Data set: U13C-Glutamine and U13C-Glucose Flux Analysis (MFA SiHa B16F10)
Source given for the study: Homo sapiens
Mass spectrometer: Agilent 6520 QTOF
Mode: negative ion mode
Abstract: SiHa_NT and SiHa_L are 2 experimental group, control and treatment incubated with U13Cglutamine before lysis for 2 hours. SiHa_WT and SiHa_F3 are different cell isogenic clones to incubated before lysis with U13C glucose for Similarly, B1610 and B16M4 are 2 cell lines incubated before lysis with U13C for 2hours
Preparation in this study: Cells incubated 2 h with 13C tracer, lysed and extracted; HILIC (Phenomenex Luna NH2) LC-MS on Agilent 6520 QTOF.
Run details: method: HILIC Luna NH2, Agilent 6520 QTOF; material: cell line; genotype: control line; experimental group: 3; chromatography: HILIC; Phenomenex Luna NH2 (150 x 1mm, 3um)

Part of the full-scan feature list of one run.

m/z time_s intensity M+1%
894.597 316 1.1e3 -
519.183 317 2.6e3 31
739.512 317 1.6e3 -
802.561 317 1.1e3 -
485.220 317 1.1e3 -
415.156 318 1.5e3 -
131.064 319 2.7e3 -
373.122 319 1.9e3 -
487.175 319 1.4e3 -
188.069 319 1.4e3 -
913.626 319 1.2e3 -
128.035 320 2.7e3 -
172.106 320 1.2e3 -
255.122 321 1.2e3 -
848.608 321 1.1e3 -
150.040 322 3.9e3 -
421.177 322 1.2e3 -
112.051 322 1.2e3 -
472.183 322 1.1e3 -
772.529 323 3.0e3 -
374.123 323 2.0e3 -
351.143 323 1.8e3 -
205.084 323 1.5e3 -
230.047 323 1.2e3 -
391.143 323 1.1e3 -
460.169 324 3.2e3 -
873.614 325 1.3e3 -
875.596 325 1.2e3 -
328.112 326 3.2e3 -
483.214 326 1.9e3 -
286.098 326 1.3e3 -
272.103 327 1.4e3 -
286.102 327 1.1e3 -
159.100 328 1.4e3 -
115.047 329 2.6e3 -
352.138 329 1.1e3 -
211.077 330 2.8e3 -
225.068 330 1.9e3 -
535.218 330 1.2e3 -
386.103 331 1.4e3 -
619.282 332 1.2e3 -
842.590 333 3.5e3 -
215.035 333 1.5e3 -
661.268 333 1.3e3 -
319.077 333 1.1e3 -
360.117 334 2.3e3 29
188.034 335 1.8e3 -
230.045 335 1.4e3 -
329.102 335 1.2e3 -
118.070 335 1.2e3 -
416.146 336 1.4e3 -
177.042 336 1.4e3 -
876.607 336 1.3e3 -
621.306 336 1.1e3 -
502.201 337 2.3e3 -
844.582 337 1.5e3 -
585.483 337 1.4e3 -
275.106 337 1.2e3 -
152.042 338 3.5e3 -
389.135 339 2.9e3 -
344.119 339 1.3e3 -
372.111 340 2.7e3 -
843.593 341 1.7e3 -
215.034 342 1.4e3 -
875.609 343 1.5e3 75
845.587 343 1.1e3 64
329.099 344 1.2e3 -
386.107 345 1.7e3 -
289.101 345 1.4e3 -
468.155 346 1.7e3 -
1151.706 346 1.6e3 78
225.071 346 1.1e3 -
115.046 347 2.3e3 -
115.049 348 2.2e3 -
371.110 350 3.8e3 -
131.077 351 1.3e3 -
777.575 352 1.7e3 -
662.231 352 1.6e3 -
806.565 354 2.7e3 52
779.563 354 1.2e3 -
335.134 355 1.3e3 -
328.110 355 1.2e3 -
359.112 355 1.1e3 -
460.171 356 1.3e3 -
150.038 356 1.2e3 -
272.100 356 1.1e3 -
466.174 356 1.1e3 -
212.073 357 1.4e3 -
805.580 358 2.8e3 -
336.899 359 1.1e3 -
342.136 361 1.4e3 -
286.100 361 1.3e3 -
546.131 361 1.1e3 -
345.091 362 2.6e3 -
468.155 362 1.6e3 -
329.098 362 1.2e3 -
416.144 363 2.5e3 -
211.079 363 2.2e3 -
177.043 364 1.4e3 -
209.068 364 1.1e3 -
